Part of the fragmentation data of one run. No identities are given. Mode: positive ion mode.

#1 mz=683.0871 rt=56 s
mz:475.983 | RelativeIntensity:39; mz:477.993 | RelativeIntensity:50; mz:540.014 | RelativeIntensity:137; mz:602.037 | RelativeIntensity:58; mz:621.870 | RelativeIntensity:75; mz:621.929 | RelativeIntensity:137; mz:622.032 | RelativeIntensity:999; mz:623.003 | RelativeIntensity:90; mz:623.034 | RelativeIntensity:112

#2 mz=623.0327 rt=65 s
mz:393.969 | RelativeIntensity:257; mz:413.976 | RelativeIntensity:146; mz:415.969 | RelativeIntensity:141; mz:455.986 | RelativeIntensity:214; mz:475.994 | RelativeIntensity:234; mz:477.989 | RelativeIntensity:356; mz:540.005 | RelativeIntensity:999; mz:541.007 | RelativeIntensity:139; mz:558.018 | RelativeIntensity:347; mz:623.032 | RelativeIntensity:919

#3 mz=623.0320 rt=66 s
mz:331.954 | RelativeIntensity:148; mz:393.970 | RelativeIntensity:259; mz:413.978 | RelativeIntensity:153; mz:415.971 | RelativeIntensity:126; mz:455.986 | RelativeIntensity:186; mz:475.994 | RelativeIntensity:259; mz:477.988 | RelativeIntensity:386; mz:540.005 | RelativeIntensity:999; mz:558.017 | RelativeIntensity:331; mz:623.033 | RelativeIntensity:947

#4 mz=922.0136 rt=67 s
mz:224.054 | RelativeIntensity:41; mz:304.020 | RelativeIntensity:75; mz:334.039 | RelativeIntensity:42; mz:397.972 | RelativeIntensity:45; mz:402.899 | RelativeIntensity:36; mz:645.916 | RelativeIntensity:34; mz:789.955 | RelativeIntensity:39; mz:922.016 | RelativeIntensity:999

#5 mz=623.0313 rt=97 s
mz:331.953 | RelativeIntensity:131; mz:393.970 | RelativeIntensity:253; mz:413.975 | RelativeIntensity:152; mz:415.972 | RelativeIntensity:151; mz:455.987 | RelativeIntensity:214; mz:475.992 | RelativeIntensity:262; mz:477.989 | RelativeIntensity:410; mz:540.006 | RelativeIntensity:999; mz:558.017 | RelativeIntensity:337; mz:623.031 | RelativeIntensity:868

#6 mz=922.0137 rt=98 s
mz:262.994 | RelativeIntensity:38; mz:301.147 | RelativeIntensity:55; mz:402.236 | RelativeIntensity:38; mz:473.491 | RelativeIntensity:40; mz:622.055 | RelativeIntensity:45; mz:922.013 | RelativeIntensity:999

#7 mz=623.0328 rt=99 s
mz:393.969 | RelativeIntensity:254; mz:413.976 | RelativeIntensity:146; mz:415.972 | RelativeIntensity:164; mz:455.987 | RelativeIntensity:210; mz:475.995 | RelativeIntensity:238; mz:477.989 | RelativeIntensity:449; mz:540.005 | RelativeIntensity:999; mz:541.010 | RelativeIntensity:135; mz:558.015 | RelativeIntensity:367; mz:623.031 | RelativeIntensity:927

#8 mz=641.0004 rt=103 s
mz:476.170 | RelativeIntensity:147; mz:487.039 | RelativeIntensity:145; mz:542.029 | RelativeIntensity:141; mz:582.029 | RelativeIntensity:290; mz:601.987 | RelativeIntensity:843; mz:602.024 | RelativeIntensity:999; mz:602.993 | RelativeIntensity:175; mz:603.040 | RelativeIntensity:358

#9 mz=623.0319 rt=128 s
mz:331.951 | RelativeIntensity:131; mz:393.970 | RelativeIntensity:227; mz:413.975 | RelativeIntensity:153; mz:415.971 | RelativeIntensity:139; mz:455.988 | RelativeIntensity:225; mz:475.993 | RelativeIntensity:251; mz:477.989 | RelativeIntensity:398; mz:540.007 | RelativeIntensity:999; mz:558.017 | RelativeIntensity:349; mz:623.032 | RelativeIntensity:912

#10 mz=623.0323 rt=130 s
mz:331.954 | RelativeIntensity:149; mz:393.969 | RelativeIntensity:250; mz:413.975 | RelativeIntensity:174; mz:415.972 | RelativeIntensity:154; mz:455.987 | RelativeIntensity:198; mz:475.993 | RelativeIntensity:210; mz:477.989 | RelativeIntensity:401; mz:540.006 | RelativeIntensity:999; mz:558.017 | RelativeIntensity:287; mz:623.032 | RelativeIntensity:881

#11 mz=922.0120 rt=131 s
mz:301.145 | RelativeIntensity:70; mz:303.004 | RelativeIntensity:42; mz:622.027 | RelativeIntensity:38; mz:677.922 | RelativeIntensity:39; mz:677.984 | RelativeIntensity:48; mz:789.864 | RelativeIntensity:53; mz:789.975 | RelativeIntensity:58; mz:823.867 | RelativeIntensity:35; mz:922.017 | RelativeIntensity:999

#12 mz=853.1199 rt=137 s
mz:232.096 | RelativeIntensity:999; mz:233.094 | RelativeIntensity:158; mz:567.211 | RelativeIntensity:47; mz:644.012 | RelativeIntensity:165; mz:810.558 | RelativeIntensity:50

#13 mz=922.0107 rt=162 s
mz:146.068 | RelativeIntensity:46; mz:235.945 | RelativeIntensity:48; mz:301.069 | RelativeIntensity:713; mz:301.144 | RelativeIntensity:64; mz:302.074 | RelativeIntensity:86; mz:373.213 | RelativeIntensity:47; mz:617.907 | RelativeIntensity:51; mz:621.982 | RelativeIntensity:49; mz:837.737 | RelativeIntensity:45; mz:922.008 | RelativeIntensity:999

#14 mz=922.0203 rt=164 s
mz:186.036 | RelativeIntensity:36; mz:294.958 | RelativeIntensity:39; mz:301.068 | RelativeIntensity:685; mz:301.124 | RelativeIntensity:44; mz:302.064 | RelativeIntensity:74; mz:331.174 | RelativeIntensity:35; mz:342.170 | RelativeIntensity:37; mz:714.984 | RelativeIntensity:37; mz:722.992 | RelativeIntensity:36; mz:922.007 | RelativeIntensity:999

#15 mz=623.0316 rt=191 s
mz:331.954 | RelativeIntensity:131; mz:393.969 | RelativeIntensity:228; mz:413.975 | RelativeIntensity:148; mz:415.972 | RelativeIntensity:143; mz:455.988 | RelativeIntensity:221; mz:475.990 | RelativeIntensity:230; mz:477.988 | RelativeIntensity:387; mz:540.005 | RelativeIntensity:999; mz:558.016 | RelativeIntensity:340; mz:623.032 | RelativeIntensity:873

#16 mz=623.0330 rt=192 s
mz:393.968 | RelativeIntensity:257; mz:413.977 | RelativeIntensity:149; mz:415.972 | RelativeIntensity:145; mz:455.986 | RelativeIntensity:218; mz:475.996 | RelativeIntensity:244; mz:477.988 | RelativeIntensity:415; mz:540.005 | RelativeIntensity:999; mz:541.010 | RelativeIntensity:139; mz:558.018 | RelativeIntensity:325; mz:623.032 | RelativeIntensity:988

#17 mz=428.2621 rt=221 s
mz:135.083 | RelativeIntensity:274; mz:161.135 | RelativeIntensity:319; mz:167.110 | RelativeIntensity:224; mz:185.135 | RelativeIntensity:211; mz:189.128 | RelativeIntensity:255; mz:203.144 | RelativeIntensity:307; mz:213.126 | RelativeIntensity:277; mz:231.137 | RelativeIntensity:511; mz:269.138 | RelativeIntensity:191; mz:428.261 | RelativeIntensity:999

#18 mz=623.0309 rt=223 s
mz:393.969 | RelativeIntensity:222; mz:413.978 | RelativeIntensity:187; mz:415.970 | RelativeIntensity:142; mz:455.989 | RelativeIntensity:185; mz:475.994 | RelativeIntensity:235; mz:477.989 | RelativeIntensity:396; mz:540.005 | RelativeIntensity:999; mz:541.011 | RelativeIntensity:121; mz:558.018 | RelativeIntensity:308; mz:623.030 | RelativeIntensity:916

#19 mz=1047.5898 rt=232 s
mz:460.252 | RelativeIntensity:628; mz:478.262 | RelativeIntensity:999; mz:479.265 | RelativeIntensity:276; mz:480.276 | RelativeIntensity:436; mz:496.273 | RelativeIntensity:863; mz:497.275 | RelativeIntensity:296; mz:514.282 | RelativeIntensity:856; mz:515.283 | RelativeIntensity:254; mz:532.293 | RelativeIntensity:985; mz:533.293 | RelativeIntensity:284

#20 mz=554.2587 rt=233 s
mz:148.005 | RelativeIntensity:999; mz:375.225 | RelativeIntensity:112; mz:393.241 | RelativeIntensity:433; mz:411.251 | RelativeIntensity:387; mz:412.258 | RelativeIntensity:121; mz:429.253 | RelativeIntensity:222; mz:500.247 | RelativeIntensity:325; mz:518.255 | RelativeIntensity:468; mz:536.259 | RelativeIntensity:380; mz:537.246 | RelativeIntensity:147

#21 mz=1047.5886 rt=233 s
mz:335.234 | RelativeIntensity:311; mz:460.250 | RelativeIntensity:660; mz:478.260 | RelativeIntensity:907; mz:479.264 | RelativeIntensity:253; mz:480.268 | RelativeIntensity:304; mz:496.272 | RelativeIntensity:999; mz:514.283 | RelativeIntensity:826; mz:515.293 | RelativeIntensity:256; mz:532.294 | RelativeIntensity:986; mz:533.294 | RelativeIntensity:284

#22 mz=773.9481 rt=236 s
mz:126.025 | RelativeIntensity:167; mz:337.253 | RelativeIntensity:124; mz:355.260 | RelativeIntensity:80; mz:462.265 | RelativeIntensity:479; mz:463.274 | RelativeIntensity:158; mz:478.264 | RelativeIntensity:71; mz:480.277 | RelativeIntensity:999; mz:481.280 | RelativeIntensity:317; mz:482.282 | RelativeIntensity:83; mz:498.288 | RelativeIntensity:122

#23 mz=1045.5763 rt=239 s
mz:460.250 | RelativeIntensity:555; mz:462.264 | RelativeIntensity:999; mz:463.267 | RelativeIntensity:279; mz:478.260 | RelativeIntensity:905; mz:480.276 | RelativeIntensity:633; mz:496.271 | RelativeIntensity:703; mz:498.284 | RelativeIntensity:391; mz:514.281 | RelativeIntensity:828; mz:515.285 | RelativeIntensity:272; mz:532.293 | RelativeIntensity:913

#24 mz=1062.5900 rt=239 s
mz:460.256 | RelativeIntensity:137; mz:462.265 | RelativeIntensity:999; mz:463.271 | RelativeIntensity:299; mz:478.260 | RelativeIntensity:209; mz:480.276 | RelativeIntensity:561; mz:481.279 | RelativeIntensity:143; mz:496.274 | RelativeIntensity:185; mz:498.287 | RelativeIntensity:423; mz:514.281 | RelativeIntensity:260; mz:516.295 | RelativeIntensity:196

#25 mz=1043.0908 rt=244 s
mz:462.267 | RelativeIntensity:295; mz:480.277 | RelativeIntensity:282; mz:498.286 | RelativeIntensity:351; mz:499.287 | RelativeIntensity:114; mz:516.298 | RelativeIntensity:999; mz:517.304 | RelativeIntensity:269; mz:538.279 | RelativeIntensity:684; mz:539.286 | RelativeIntensity:214; mz:1031.602 | RelativeIntensity:290; mz:1032.599 | RelativeIntensity:177

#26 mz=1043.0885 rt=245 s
mz:462.266 | RelativeIntensity:290; mz:480.276 | RelativeIntensity:358; mz:498.288 | RelativeIntensity:394; mz:516.296 | RelativeIntensity:999; mz:517.299 | RelativeIntensity:330; mz:518.303 | RelativeIntensity:116; mz:538.282 | RelativeIntensity:799; mz:539.285 | RelativeIntensity:279; mz:1031.599 | RelativeIntensity:301; mz:1032.596 | RelativeIntensity:168

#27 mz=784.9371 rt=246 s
mz:337.248 | RelativeIntensity:145; mz:462.266 | RelativeIntensity:677; mz:463.269 | RelativeIntensity:231; mz:480.275 | RelativeIntensity:407; mz:481.277 | RelativeIntensity:147; mz:498.292 | RelativeIntensity:216; mz:516.299 | RelativeIntensity:250; mz:520.271 | RelativeIntensity:243; mz:538.281 | RelativeIntensity:999; mz:539.287 | RelativeIntensity:248

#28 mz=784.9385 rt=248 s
mz:337.250 | RelativeIntensity:162; mz:462.264 | RelativeIntensity:609; mz:463.270 | RelativeIntensity:190; mz:480.277 | RelativeIntensity:331; mz:498.292 | RelativeIntensity:203; mz:516.297 | RelativeIntensity:261; mz:520.269 | RelativeIntensity:225; mz:538.280 | RelativeIntensity:999; mz:539.279 | RelativeIntensity:272; mz:540.277 | RelativeIntensity:94

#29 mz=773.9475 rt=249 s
mz:337.251 | RelativeIntensity:241; mz:462.265 | RelativeIntensity:999; mz:463.268 | RelativeIntensity:253; mz:464.267 | RelativeIntensity:100; mz:480.276 | RelativeIntensity:675; mz:481.280 | RelativeIntensity:210; mz:498.288 | RelativeIntensity:348; mz:499.292 | RelativeIntensity:112; mz:516.295 | RelativeIntensity:437; mz:517.300 | RelativeIntensity:134

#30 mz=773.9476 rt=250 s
mz:337.250 | RelativeIntensity:215; mz:462.266 | RelativeIntensity:999; mz:463.272 | RelativeIntensity:296; mz:464.265 | RelativeIntensity:88; mz:480.277 | RelativeIntensity:698; mz:481.280 | RelativeIntensity:226; mz:498.288 | RelativeIntensity:406; mz:499.289 | RelativeIntensity:111; mz:516.298 | RelativeIntensity:455; mz:517.303 | RelativeIntensity:149

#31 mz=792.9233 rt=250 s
mz:337.249 | RelativeIntensity:289; mz:462.266 | RelativeIntensity:999; mz:463.268 | RelativeIntensity:270; mz:480.278 | RelativeIntensity:486; mz:481.279 | RelativeIntensity:139; mz:498.286 | RelativeIntensity:234; mz:499.292 | RelativeIntensity:88; mz:516.298 | RelativeIntensity:327; mz:517.296 | RelativeIntensity:84; mz:538.275 | RelativeIntensity:139

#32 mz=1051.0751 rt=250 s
mz:462.266 | RelativeIntensity:458; mz:480.273 | RelativeIntensity:414; mz:498.286 | RelativeIntensity:401; mz:499.293 | RelativeIntensity:154; mz:516.297 | RelativeIntensity:918; mz:517.306 | RelativeIntensity:326; mz:518.301 | RelativeIntensity:121; mz:538.280 | RelativeIntensity:999; mz:539.283 | RelativeIntensity:315; mz:1031.597 | RelativeIntensity:187

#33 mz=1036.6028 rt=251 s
mz:462.266 | RelativeIntensity:999; mz:463.269 | RelativeIntensity:779; mz:464.267 | RelativeIntensity:340; mz:480.276 | RelativeIntensity:692; mz:481.280 | RelativeIntensity:563; mz:498.287 | RelativeIntensity:485; mz:499.290 | RelativeIntensity:375; mz:516.297 | RelativeIntensity:707; mz:517.301 | RelativeIntensity:617; mz:518.299 | RelativeIntensity:300

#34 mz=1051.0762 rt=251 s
mz:462.266 | RelativeIntensity:358; mz:480.275 | RelativeIntensity:293; mz:498.287 | RelativeIntensity:354; mz:499.285 | RelativeIntensity:146; mz:516.298 | RelativeIntensity:893; mz:517.300 | RelativeIntensity:271; mz:518.299 | RelativeIntensity:109; mz:538.282 | RelativeIntensity:999; mz:539.283 | RelativeIntensity:288; mz:1031.591 | RelativeIntensity:122

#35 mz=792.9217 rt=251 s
mz:337.255 | RelativeIntensity:203; mz:462.267 | RelativeIntensity:999; mz:463.269 | RelativeIntensity:331; mz:480.276 | RelativeIntensity:539; mz:481.285 | RelativeIntensity:147; mz:498.290 | RelativeIntensity:255; mz:499.291 | RelativeIntensity:107; mz:516.298 | RelativeIntensity:347; mz:538.281 | RelativeIntensity:177; mz:560.253 | RelativeIntensity:97

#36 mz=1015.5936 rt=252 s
mz:337.253 | RelativeIntensity:275; mz:462.264 | RelativeIntensity:999; mz:463.270 | RelativeIntensity:309; mz:464.272 | RelativeIntensity:115; mz:480.279 | RelativeIntensity:637; mz:481.279 | RelativeIntensity:193; mz:498.286 | RelativeIntensity:393; mz:499.298 | RelativeIntensity:118; mz:516.301 | RelativeIntensity:492; mz:517.306 | RelativeIntensity:120

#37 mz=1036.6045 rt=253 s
mz:462.266 | RelativeIntensity:999; mz:463.269 | RelativeIntensity:806; mz:464.267 | RelativeIntensity:345; mz:480.277 | RelativeIntensity:709; mz:481.280 | RelativeIntensity:591; mz:498.287 | RelativeIntensity:523; mz:499.290 | RelativeIntensity:445; mz:516.297 | RelativeIntensity:820; mz:517.301 | RelativeIntensity:695; mz:518.298 | RelativeIntensity:335

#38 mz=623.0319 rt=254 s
mz:331.953 | RelativeIntensity:131; mz:393.970 | RelativeIntensity:219; mz:413.976 | RelativeIntensity:143; mz:415.971 | RelativeIntensity:134; mz:455.987 | RelativeIntensity:204; mz:475.994 | RelativeIntensity:241; mz:477.990 | RelativeIntensity:413; mz:540.006 | RelativeIntensity:999; mz:558.018 | RelativeIntensity:348; mz:623.032 | RelativeIntensity:960

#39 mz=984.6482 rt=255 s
mz:337.247 | RelativeIntensity:214; mz:462.265 | RelativeIntensity:999; mz:463.271 | RelativeIntensity:342; mz:469.353 | RelativeIntensity:83; mz:480.277 | RelativeIntensity:620; mz:481.276 | RelativeIntensity:181; mz:498.288 | RelativeIntensity:465; mz:499.295 | RelativeIntensity:142; mz:516.298 | RelativeIntensity:638; mz:517.299 | RelativeIntensity:168

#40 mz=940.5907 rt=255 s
mz:337.252 | RelativeIntensity:285; mz:462.266 | RelativeIntensity:999; mz:463.268 | RelativeIntensity:275; mz:464.262 | RelativeIntensity:107; mz:480.277 | RelativeIntensity:488; mz:481.280 | RelativeIntensity:195; mz:498.291 | RelativeIntensity:301; mz:499.294 | RelativeIntensity:100; mz:516.296 | RelativeIntensity:308; mz:517.300 | RelativeIntensity:122

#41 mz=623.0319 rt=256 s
mz:393.970 | RelativeIntensity:230; mz:413.976 | RelativeIntensity:136; mz:415.973 | RelativeIntensity:153; mz:455.987 | RelativeIntensity:202; mz:475.994 | RelativeIntensity:228; mz:477.990 | RelativeIntensity:405; mz:540.006 | RelativeIntensity:999; mz:541.009 | RelativeIntensity:131; mz:558.018 | RelativeIntensity:348; mz:623.033 | RelativeIntensity:964

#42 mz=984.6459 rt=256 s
mz:337.251 | RelativeIntensity:179; mz:415.317 | RelativeIntensity:127; mz:462.266 | RelativeIntensity:999; mz:463.268 | RelativeIntensity:310; mz:469.350 | RelativeIntensity:221; mz:480.275 | RelativeIntensity:657; mz:481.280 | RelativeIntensity:190; mz:498.288 | RelativeIntensity:428; mz:516.297 | RelativeIntensity:590; mz:517.303 | RelativeIntensity:179

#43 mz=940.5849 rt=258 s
mz:337.251 | RelativeIntensity:260; mz:462.266 | RelativeIntensity:999; mz:463.269 | RelativeIntensity:271; mz:464.267 | RelativeIntensity:74; mz:480.277 | RelativeIntensity:458; mz:481.280 | RelativeIntensity:149; mz:498.288 | RelativeIntensity:250; mz:499.282 | RelativeIntensity:93; mz:516.295 | RelativeIntensity:312; mz:517.305 | RelativeIntensity:104

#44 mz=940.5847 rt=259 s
mz:337.252 | RelativeIntensity:211; mz:462.266 | RelativeIntensity:999; mz:463.267 | RelativeIntensity:304; mz:464.265 | RelativeIntensity:80; mz:480.277 | RelativeIntensity:518; mz:481.280 | RelativeIntensity:155; mz:498.287 | RelativeIntensity:289; mz:499.291 | RelativeIntensity:99; mz:516.299 | RelativeIntensity:343; mz:517.298 | RelativeIntensity:115

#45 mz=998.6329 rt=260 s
mz:337.252 | RelativeIntensity:208; mz:462.265 | RelativeIntensity:999; mz:463.270 | RelativeIntensity:305; mz:480.272 | RelativeIntensity:404; mz:481.274 | RelativeIntensity:156; mz:498.287 | RelativeIntensity:278; mz:499.294 | RelativeIntensity:107; mz:516.298 | RelativeIntensity:478; mz:517.299 | RelativeIntensity:94; mz:538.279 | RelativeIntensity:89

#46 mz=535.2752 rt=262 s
mz:148.007 | RelativeIntensity:539; mz:337.253 | RelativeIntensity:596; mz:395.256 | RelativeIntensity:295; mz:413.267 | RelativeIntensity:167; mz:462.265 | RelativeIntensity:999; mz:463.266 | RelativeIntensity:271; mz:480.275 | RelativeIntensity:273; mz:484.247 | RelativeIntensity:702; mz:502.259 | RelativeIntensity:516; mz:520.269 | RelativeIntensity:406

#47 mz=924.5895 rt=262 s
mz:337.252 | RelativeIntensity:277; mz:338.256 | RelativeIntensity:80; mz:462.265 | RelativeIntensity:999; mz:463.271 | RelativeIntensity:291; mz:480.276 | RelativeIntensity:525; mz:481.281 | RelativeIntensity:138; mz:498.289 | RelativeIntensity:290; mz:516.298 | RelativeIntensity:319; mz:517.304 | RelativeIntensity:88; mz:922.017 | RelativeIntensity:97

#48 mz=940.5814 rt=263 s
mz:337.253 | RelativeIntensity:253; mz:462.266 | RelativeIntensity:999; mz:463.271 | RelativeIntensity:328; mz:464.265 | RelativeIntensity:83; mz:480.277 | RelativeIntensity:449; mz:481.279 | RelativeIntensity:177; mz:498.285 | RelativeIntensity:279; mz:499.292 | RelativeIntensity:81; mz:516.297 | RelativeIntensity:238; mz:517.304 | RelativeIntensity:75

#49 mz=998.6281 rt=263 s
mz:337.253 | RelativeIntensity:233; mz:462.265 | RelativeIntensity:999; mz:463.264 | RelativeIntensity:270; mz:480.276 | RelativeIntensity:664; mz:481.280 | RelativeIntensity:330; mz:498.287 | RelativeIntensity:405; mz:499.288 | RelativeIntensity:112; mz:516.298 | RelativeIntensity:539; mz:517.301 | RelativeIntensity:157; mz:538.279 | RelativeIntensity:189

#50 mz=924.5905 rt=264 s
mz:337.251 | RelativeIntensity:254; mz:462.265 | RelativeIntensity:999; mz:463.271 | RelativeIntensity:382; mz:464.269 | RelativeIntensity:92; mz:480.276 | RelativeIntensity:488; mz:481.283 | RelativeIntensity:168; mz:498.285 | RelativeIntensity:306; mz:499.289 | RelativeIntensity:74; mz:516.294 | RelativeIntensity:262; mz:922.017 | RelativeIntensity:140

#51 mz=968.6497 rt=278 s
mz:397.311 | RelativeIntensity:55; mz:415.320 | RelativeIntensity:71; mz:430.295 | RelativeIntensity:49; mz:433.328 | RelativeIntensity:54; mz:462.269 | RelativeIntensity:46; mz:464.281 | RelativeIntensity:999; mz:465.284 | RelativeIntensity:353; mz:466.284 | RelativeIntensity:102; mz:482.289 | RelativeIntensity:114; mz:483.301 | RelativeIntensity:46

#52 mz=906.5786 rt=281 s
mz:208.064 | RelativeIntensity:123; mz:339.267 | RelativeIntensity:45; mz:464.281 | RelativeIntensity:999; mz:465.283 | RelativeIntensity:287; mz:466.281 | RelativeIntensity:64; mz:480.277 | RelativeIntensity:32; mz:482.292 | RelativeIntensity:89; mz:483.289 | RelativeIntensity:21; mz:500.302 | RelativeIntensity:114; mz:501.309 | RelativeIntensity:24

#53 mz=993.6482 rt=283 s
mz:440.315 | RelativeIntensity:327; mz:441.321 | RelativeIntensity:107; mz:458.324 | RelativeIntensity:277; mz:464.281 | RelativeIntensity:999; mz:465.284 | RelativeIntensity:110; mz:476.336 | RelativeIntensity:284; mz:482.288 | RelativeIntensity:152; mz:494.346 | RelativeIntensity:655; mz:495.352 | RelativeIntensity:192; mz:500.302 | RelativeIntensity:181

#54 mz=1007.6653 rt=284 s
mz:454.330 | RelativeIntensity:500; mz:455.332 | RelativeIntensity:121; mz:464.282 | RelativeIntensity:443; mz:465.286 | RelativeIntensity:165; mz:472.340 | RelativeIntensity:362; mz:490.352 | RelativeIntensity:416; mz:491.357 | RelativeIntensity:154; mz:508.361 | RelativeIntensity:999; mz:509.365 | RelativeIntensity:351; mz:522.287 | RelativeIntensity:196

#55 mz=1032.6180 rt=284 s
mz:464.280 | RelativeIntensity:999; mz:465.286 | RelativeIntensity:307; mz:466.284 | RelativeIntensity:86; mz:482.290 | RelativeIntensity:192; mz:483.296 | RelativeIntensity:64; mz:500.302 | RelativeIntensity:201; mz:501.302 | RelativeIntensity:53; mz:502.305 | RelativeIntensity:24; mz:522.282 | RelativeIntensity:25; mz:530.344 | RelativeIntensity:33

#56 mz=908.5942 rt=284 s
mz:208.064 | RelativeIntensity:32; mz:339.267 | RelativeIntensity:39; mz:464.281 | RelativeIntensity:999; mz:465.284 | RelativeIntensity:298; mz:466.283 | RelativeIntensity:86; mz:467.285 | RelativeIntensity:15; mz:482.291 | RelativeIntensity:161; mz:483.295 | RelativeIntensity:47; mz:500.302 | RelativeIntensity:125; mz:501.305 | RelativeIntensity:33

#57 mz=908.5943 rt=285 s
mz:208.064 | RelativeIntensity:33; mz:339.267 | RelativeIntensity:55; mz:464.281 | RelativeIntensity:999; mz:465.285 | RelativeIntensity:302; mz:466.282 | RelativeIntensity:84; mz:482.292 | RelativeIntensity:144; mz:483.292 | RelativeIntensity:40; mz:484.296 | RelativeIntensity:15; mz:500.303 | RelativeIntensity:116; mz:501.304 | RelativeIntensity:29

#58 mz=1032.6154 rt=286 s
mz:208.063 | RelativeIntensity:27; mz:339.265 | RelativeIntensity:39; mz:464.281 | RelativeIntensity:999; mz:465.284 | RelativeIntensity:292; mz:466.281 | RelativeIntensity:70; mz:482.292 | RelativeIntensity:208; mz:483.299 | RelativeIntensity:53; mz:500.304 | RelativeIntensity:207; mz:501.307 | RelativeIntensity:59; mz:522.289 | RelativeIntensity:41

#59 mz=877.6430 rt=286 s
mz:323.234 | RelativeIntensity:732; mz:324.237 | RelativeIntensity:331; mz:341.244 | RelativeIntensity:999; mz:342.246 | RelativeIntensity:395; mz:359.255 | RelativeIntensity:856; mz:360.262 | RelativeIntensity:419; mz:415.309 | RelativeIntensity:326; mz:433.326 | RelativeIntensity:692; mz:451.347 | RelativeIntensity:481; mz:464.279 | RelativeIntensity:691

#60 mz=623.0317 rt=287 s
mz:331.953 | RelativeIntensity:127; mz:393.970 | RelativeIntensity:210; mz:413.976 | RelativeIntensity:133; mz:415.973 | RelativeIntensity:148; mz:455.986 | RelativeIntensity:200; mz:475.993 | RelativeIntensity:231; mz:477.988 | RelativeIntensity:395; mz:540.005 | RelativeIntensity:956; mz:558.016 | RelativeIntensity:335; mz:623.031 | RelativeIntensity:999

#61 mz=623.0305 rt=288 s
mz:393.969 | RelativeIntensity:242; mz:413.977 | RelativeIntensity:148; mz:415.972 | RelativeIntensity:140; mz:455.986 | RelativeIntensity:200; mz:475.994 | RelativeIntensity:235; mz:477.989 | RelativeIntensity:409; mz:540.006 | RelativeIntensity:965; mz:541.010 | RelativeIntensity:132; mz:558.016 | RelativeIntensity:329; mz:623.031 | RelativeIntensity:999

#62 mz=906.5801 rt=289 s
mz:208.062 | RelativeIntensity:40; mz:339.267 | RelativeIntensity:44; mz:464.281 | RelativeIntensity:999; mz:465.220 | RelativeIntensity:36; mz:465.284 | RelativeIntensity:297; mz:466.288 | RelativeIntensity:65; mz:482.294 | RelativeIntensity:103; mz:483.300 | RelativeIntensity:34; mz:500.304 | RelativeIntensity:104; mz:501.304 | RelativeIntensity:29

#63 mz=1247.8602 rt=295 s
mz:373.273 | RelativeIntensity:89; mz:374.278 | RelativeIntensity:37; mz:431.275 | RelativeIntensity:999; mz:432.278 | RelativeIntensity:267; mz:433.284 | RelativeIntensity:39; mz:449.286 | RelativeIntensity:59; mz:818.590 | RelativeIntensity:38; mz:839.566 | RelativeIntensity:469; mz:840.570 | RelativeIntensity:250; mz:841.572 | RelativeIntensity:66

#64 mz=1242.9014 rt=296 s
mz:355.262 | RelativeIntensity:223; mz:373.272 | RelativeIntensity:942; mz:374.277 | RelativeIntensity:272; mz:391.284 | RelativeIntensity:170; mz:426.321 | RelativeIntensity:247; mz:431.276 | RelativeIntensity:999; mz:799.574 | RelativeIntensity:123; mz:817.584 | RelativeIntensity:521; mz:818.589 | RelativeIntensity:288; mz:839.568 | RelativeIntensity:438

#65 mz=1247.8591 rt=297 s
mz:373.272 | RelativeIntensity:193; mz:374.275 | RelativeIntensity:98; mz:426.320 | RelativeIntensity:167; mz:431.275 | RelativeIntensity:999; mz:432.279 | RelativeIntensity:267; mz:817.585 | RelativeIntensity:101; mz:818.589 | RelativeIntensity:111; mz:839.566 | RelativeIntensity:573; mz:840.570 | RelativeIntensity:329; mz:841.571 | RelativeIntensity:93

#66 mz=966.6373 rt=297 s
mz:245.047 | RelativeIntensity:67; mz:379.298 | RelativeIntensity:127; mz:502.298 | RelativeIntensity:76; mz:504.313 | RelativeIntensity:999; mz:505.316 | RelativeIntensity:311; mz:506.314 | RelativeIntensity:104; mz:522.321 | RelativeIntensity:959; mz:523.327 | RelativeIntensity:337; mz:524.326 | RelativeIntensity:89; mz:540.332 | RelativeIntensity:80

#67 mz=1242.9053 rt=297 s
mz:355.262 | RelativeIntensity:225; mz:373.272 | RelativeIntensity:999; mz:374.276 | RelativeIntensity:250; mz:391.285 | RelativeIntensity:164; mz:426.320 | RelativeIntensity:976; mz:427.323 | RelativeIntensity:263; mz:431.275 | RelativeIntensity:684; mz:817.582 | RelativeIntensity:769; mz:818.588 | RelativeIntensity:404; mz:839.566 | RelativeIntensity:378

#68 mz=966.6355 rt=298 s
mz:245.047 | RelativeIntensity:155; mz:379.297 | RelativeIntensity:105; mz:464.280 | RelativeIntensity:136; mz:475.336 | RelativeIntensity:113; mz:502.297 | RelativeIntensity:248; mz:504.315 | RelativeIntensity:999; mz:505.320 | RelativeIntensity:329; mz:520.308 | RelativeIntensity:211; mz:522.323 | RelativeIntensity:769; mz:523.328 | RelativeIntensity:262

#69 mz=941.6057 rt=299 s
mz:355.261 | RelativeIntensity:762; mz:356.268 | RelativeIntensity:192; mz:373.273 | RelativeIntensity:790; mz:374.274 | RelativeIntensity:209; mz:397.308 | RelativeIntensity:318; mz:399.325 | RelativeIntensity:183; mz:415.319 | RelativeIntensity:999; mz:416.324 | RelativeIntensity:333; mz:417.329 | RelativeIntensity:242; mz:530.345 | RelativeIntensity:160

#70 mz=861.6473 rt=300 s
mz:355.261 | RelativeIntensity:817; mz:356.264 | RelativeIntensity:214; mz:363.304 | RelativeIntensity:999; mz:364.304 | RelativeIntensity:284; mz:373.272 | RelativeIntensity:744; mz:374.275 | RelativeIntensity:186; mz:381.314 | RelativeIntensity:845; mz:382.315 | RelativeIntensity:218; mz:399.324 | RelativeIntensity:608; mz:417.335 | RelativeIntensity:333

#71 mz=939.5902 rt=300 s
mz:355.263 | RelativeIntensity:807; mz:356.268 | RelativeIntensity:272; mz:373.271 | RelativeIntensity:750; mz:397.308 | RelativeIntensity:323; mz:415.319 | RelativeIntensity:999; mz:416.321 | RelativeIntensity:258; mz:475.340 | RelativeIntensity:259; mz:487.303 | RelativeIntensity:475; mz:489.319 | RelativeIntensity:832; mz:530.345 | RelativeIntensity:283

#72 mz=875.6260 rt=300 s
mz:355.262 | RelativeIntensity:819; mz:356.269 | RelativeIntensity:166; mz:373.271 | RelativeIntensity:621; mz:374.274 | RelativeIntensity:135; mz:381.314 | RelativeIntensity:129; mz:413.303 | RelativeIntensity:999; mz:414.307 | RelativeIntensity:306; mz:429.298 | RelativeIntensity:123; mz:431.314 | RelativeIntensity:739; mz:432.317 | RelativeIntensity:198

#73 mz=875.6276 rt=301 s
mz:355.262 | RelativeIntensity:941; mz:356.264 | RelativeIntensity:230; mz:373.273 | RelativeIntensity:576; mz:374.272 | RelativeIntensity:132; mz:395.295 | RelativeIntensity:101; mz:411.286 | RelativeIntensity:65; mz:413.302 | RelativeIntensity:999; mz:414.303 | RelativeIntensity:289; mz:431.314 | RelativeIntensity:636; mz:432.315 | RelativeIntensity:168

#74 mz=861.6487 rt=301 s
mz:355.264 | RelativeIntensity:996; mz:356.266 | RelativeIntensity:287; mz:363.304 | RelativeIntensity:999; mz:364.309 | RelativeIntensity:294; mz:373.272 | RelativeIntensity:744; mz:381.316 | RelativeIntensity:759; mz:382.320 | RelativeIntensity:320; mz:399.324 | RelativeIntensity:591; mz:400.327 | RelativeIntensity:172; mz:417.335 | RelativeIntensity:354

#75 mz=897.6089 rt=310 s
mz:427.317 | RelativeIntensity:35; mz:431.259 | RelativeIntensity:66; mz:431.294 | RelativeIntensity:36; mz:471.272 | RelativeIntensity:34; mz:471.304 | RelativeIntensity:38; mz:487.300 | RelativeIntensity:93; mz:489.231 | RelativeIntensity:113; mz:489.316 | RelativeIntensity:999; mz:490.317 | RelativeIntensity:289; mz:491.321 | RelativeIntensity:62

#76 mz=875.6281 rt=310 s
mz:355.261 | RelativeIntensity:766; mz:356.268 | RelativeIntensity:289; mz:373.218 | RelativeIntensity:220; mz:373.268 | RelativeIntensity:598; mz:374.267 | RelativeIntensity:193; mz:413.302 | RelativeIntensity:999; mz:414.306 | RelativeIntensity:219; mz:431.308 | RelativeIntensity:839; mz:432.326 | RelativeIntensity:403; mz:469.293 | RelativeIntensity:182

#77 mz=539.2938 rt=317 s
mz:148.003 | RelativeIntensity:551; mz:395.259 | RelativeIntensity:163; mz:439.315 | RelativeIntensity:999; mz:440.325 | RelativeIntensity:266; mz:441.328 | RelativeIntensity:740; mz:442.337 | RelativeIntensity:407; mz:457.323 | RelativeIntensity:283; mz:459.345 | RelativeIntensity:443; mz:484.244 | RelativeIntensity:268; mz:502.261 | RelativeIntensity:180

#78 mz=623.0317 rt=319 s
mz:331.951 | RelativeIntensity:131; mz:393.972 | RelativeIntensity:221; mz:413.979 | RelativeIntensity:131; mz:415.969 | RelativeIntensity:157; mz:455.987 | RelativeIntensity:212; mz:475.992 | RelativeIntensity:248; mz:477.987 | RelativeIntensity:392; mz:540.007 | RelativeIntensity:999; mz:558.016 | RelativeIntensity:319; mz:623.032 | RelativeIntensity:867

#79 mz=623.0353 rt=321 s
mz:331.952 | RelativeIntensity:127; mz:393.971 | RelativeIntensity:189; mz:413.977 | RelativeIntensity:164; mz:415.972 | RelativeIntensity:117; mz:455.987 | RelativeIntensity:193; mz:475.995 | RelativeIntensity:236; mz:477.988 | RelativeIntensity:355; mz:540.006 | RelativeIntensity:999; mz:558.017 | RelativeIntensity:316; mz:623.032 | RelativeIntensity:852

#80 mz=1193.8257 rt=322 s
mz:413.265 | RelativeIntensity:265; mz:414.268 | RelativeIntensity:66; mz:431.276 | RelativeIntensity:743; mz:432.279 | RelativeIntensity:200; mz:433.282 | RelativeIntensity:29; mz:454.290 | RelativeIntensity:31; mz:803.544 | RelativeIntensity:999; mz:804.548 | RelativeIntensity:545; mz:805.553 | RelativeIntensity:145; mz:806.553 | RelativeIntensity:29

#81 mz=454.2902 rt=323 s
mz:355.262 | RelativeIntensity:57; mz:356.263 | RelativeIntensity:29; mz:413.264 | RelativeIntensity:385; mz:414.271 | RelativeIntensity:124; mz:415.272 | RelativeIntensity:13; mz:431.275 | RelativeIntensity:999; mz:432.279 | RelativeIntensity:237; mz:433.283 | RelativeIntensity:35; mz:447.245 | RelativeIntensity:16; mz:454.292 | RelativeIntensity:43

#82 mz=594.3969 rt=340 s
mz:116.038 | RelativeIntensity:140; mz:130.054 | RelativeIntensity:189; mz:134.047 | RelativeIntensity:999; mz:135.051 | RelativeIntensity:62; mz:158.048 | RelativeIntensity:705; mz:159.049 | RelativeIntensity:62; mz:176.056 | RelativeIntensity:753; mz:365.313 | RelativeIntensity:127; mz:383.333 | RelativeIntensity:58; mz:573.274 | RelativeIntensity:47

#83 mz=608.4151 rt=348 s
mz:130.052 | RelativeIntensity:999; mz:131.055 | RelativeIntensity:33; mz:144.068 | RelativeIntensity:60; mz:148.062 | RelativeIntensity:264; mz:172.060 | RelativeIntensity:311; mz:184.076 | RelativeIntensity:162; mz:190.014 | RelativeIntensity:35; mz:190.073 | RelativeIntensity:607; mz:191.076 | RelativeIntensity:104; mz:365.314 | RelativeIntensity:49

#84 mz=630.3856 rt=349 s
mz:184.020 | RelativeIntensity:32; mz:184.076 | RelativeIntensity:739; mz:185.075 | RelativeIntensity:65; mz:212.053 | RelativeIntensity:999; mz:213.056 | RelativeIntensity:54; mz:214.064 | RelativeIntensity:23; mz:441.332 | RelativeIntensity:30; mz:442.336 | RelativeIntensity:41; mz:628.278 | RelativeIntensity:25; mz:630.393 | RelativeIntensity:107

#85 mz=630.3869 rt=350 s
mz:124.983 | RelativeIntensity:63; mz:164.922 | RelativeIntensity:78; mz:184.074 | RelativeIntensity:999; mz:186.108 | RelativeIntensity:58; mz:199.094 | RelativeIntensity:54; mz:212.054 | RelativeIntensity:938; mz:213.056 | RelativeIntensity:122; mz:221.077 | RelativeIntensity:61; mz:239.163 | RelativeIntensity:56; mz:291.165 | RelativeIntensity:77

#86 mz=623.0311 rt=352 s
mz:331.954 | RelativeIntensity:126; mz:393.968 | RelativeIntensity:249; mz:413.979 | RelativeIntensity:187; mz:415.973 | RelativeIntensity:127; mz:455.986 | RelativeIntensity:232; mz:475.992 | RelativeIntensity:221; mz:477.987 | RelativeIntensity:381; mz:540.006 | RelativeIntensity:999; mz:558.018 | RelativeIntensity:373; mz:623.033 | RelativeIntensity:887

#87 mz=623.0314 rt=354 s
mz:331.956 | RelativeIntensity:136; mz:393.971 | RelativeIntensity:238; mz:413.979 | RelativeIntensity:150; mz:415.972 | RelativeIntensity:132; mz:455.988 | RelativeIntensity:183; mz:475.994 | RelativeIntensity:238; mz:477.989 | RelativeIntensity:437; mz:540.007 | RelativeIntensity:999; mz:558.017 | RelativeIntensity:306; mz:623.034 | RelativeIntensity:904

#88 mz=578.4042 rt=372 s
mz:111.122 | RelativeIntensity:59; mz:116.037 | RelativeIntensity:118; mz:130.052 | RelativeIntensity:99; mz:134.045 | RelativeIntensity:999; mz:135.107 | RelativeIntensity:50; mz:155.012 | RelativeIntensity:79; mz:158.047 | RelativeIntensity:754; mz:176.057 | RelativeIntensity:637; mz:228.187 | RelativeIntensity:59; mz:367.307 | RelativeIntensity:52

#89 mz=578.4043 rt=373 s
mz:116.042 | RelativeIntensity:191; mz:130.052 | RelativeIntensity:238; mz:134.047 | RelativeIntensity:999; mz:135.048 | RelativeIntensity:82; mz:136.027 | RelativeIntensity:59; mz:158.046 | RelativeIntensity:518; mz:159.045 | RelativeIntensity:79; mz:176.058 | RelativeIntensity:719; mz:177.071 | RelativeIntensity:75; mz:453.259 | RelativeIntensity:58

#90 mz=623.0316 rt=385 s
mz:331.951 | RelativeIntensity:135; mz:393.969 | RelativeIntensity:205; mz:413.975 | RelativeIntensity:128; mz:455.986 | RelativeIntensity:191; mz:475.993 | RelativeIntensity:241; mz:477.988 | RelativeIntensity:340; mz:540.007 | RelativeIntensity:999; mz:541.006 | RelativeIntensity:145; mz:558.015 | RelativeIntensity:283; mz:623.032 | RelativeIntensity:884

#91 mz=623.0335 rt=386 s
mz:331.954 | RelativeIntensity:146; mz:393.969 | RelativeIntensity:251; mz:413.977 | RelativeIntensity:150; mz:415.970 | RelativeIntensity:168; mz:455.989 | RelativeIntensity:205; mz:475.994 | RelativeIntensity:244; mz:477.988 | RelativeIntensity:424; mz:540.007 | RelativeIntensity:999; mz:558.017 | RelativeIntensity:336; mz:623.030 | RelativeIntensity:995

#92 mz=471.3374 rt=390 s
mz:97.027 | RelativeIntensity:45; mz:163.076 | RelativeIntensity:51; mz:171.118 | RelativeIntensity:47; mz:173.099 | RelativeIntensity:41; mz:211.145 | RelativeIntensity:42; mz:431.246 | RelativeIntensity:47; mz:471.340 | RelativeIntensity:999

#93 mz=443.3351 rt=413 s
mz:168.000 | RelativeIntensity:118; mz:180.082 | RelativeIntensity:53; mz:308.143 | RelativeIntensity:65; mz:443.339 | RelativeIntensity:999

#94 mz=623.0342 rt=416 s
mz:331.954 | RelativeIntensity:158; mz:393.970 | RelativeIntensity:319; mz:413.977 | RelativeIntensity:190; mz:415.975 | RelativeIntensity:176; mz:455.986 | RelativeIntensity:199; mz:475.994 | RelativeIntensity:239; mz:477.991 | RelativeIntensity:438; mz:540.005 | RelativeIntensity:999; mz:558.017 | RelativeIntensity:343; mz:623.033 | RelativeIntensity:967

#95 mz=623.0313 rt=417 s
mz:393.967 | RelativeIntensity:229; mz:413.976 | RelativeIntensity:131; mz:415.967 | RelativeIntensity:120; mz:455.987 | RelativeIntensity:199; mz:475.992 | RelativeIntensity:261; mz:477.990 | RelativeIntensity:380; mz:540.004 | RelativeIntensity:999; mz:541.005 | RelativeIntensity:96; mz:558.015 | RelativeIntensity:356; mz:623.032 | RelativeIntensity:911

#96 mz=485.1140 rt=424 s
mz:135.008 | RelativeIntensity:58; mz:184.073 | RelativeIntensity:54; mz:269.304 | RelativeIntensity:51; mz:305.076 | RelativeIntensity:59; mz:485.107 | RelativeIntensity:999

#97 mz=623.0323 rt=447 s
mz:331.953 | RelativeIntensity:206; mz:393.971 | RelativeIntensity:286; mz:413.976 | RelativeIntensity:218; mz:415.973 | RelativeIntensity:176; mz:455.987 | RelativeIntensity:243; mz:475.994 | RelativeIntensity:236; mz:477.988 | RelativeIntensity:404; mz:540.004 | RelativeIntensity:999; mz:558.014 | RelativeIntensity:348; mz:623.030 | RelativeIntensity:900

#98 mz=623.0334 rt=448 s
mz:331.955 | RelativeIntensity:136; mz:393.970 | RelativeIntensity:202; mz:413.974 | RelativeIntensity:155; mz:415.971 | RelativeIntensity:149; mz:455.986 | RelativeIntensity:240; mz:475.991 | RelativeIntensity:214; mz:477.990 | RelativeIntensity:419; mz:540.004 | RelativeIntensity:999; mz:558.019 | RelativeIntensity:438; mz:623.031 | RelativeIntensity:919

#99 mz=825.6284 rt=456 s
mz:184.074 | RelativeIntensity:999; mz:185.075 | RelativeIntensity:93; mz:355.262 | RelativeIntensity:506; mz:356.262 | RelativeIntensity:154; mz:363.311 | RelativeIntensity:170; mz:373.251 | RelativeIntensity:88; mz:373.287 | RelativeIntensity:148; mz:381.290 | RelativeIntensity:105; mz:381.321 | RelativeIntensity:210; mz:417.334 | RelativeIntensity:79

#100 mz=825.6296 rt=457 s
mz:109.104 | RelativeIntensity:121; mz:184.073 | RelativeIntensity:999; mz:355.264 | RelativeIntensity:657; mz:356.263 | RelativeIntensity:166; mz:363.297 | RelativeIntensity:128; mz:373.271 | RelativeIntensity:222; mz:381.320 | RelativeIntensity:189; mz:399.322 | RelativeIntensity:189; mz:400.335 | RelativeIntensity:93; mz:417.335 | RelativeIntensity:85

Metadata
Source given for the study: animalia
Instrument: maXis
Preparation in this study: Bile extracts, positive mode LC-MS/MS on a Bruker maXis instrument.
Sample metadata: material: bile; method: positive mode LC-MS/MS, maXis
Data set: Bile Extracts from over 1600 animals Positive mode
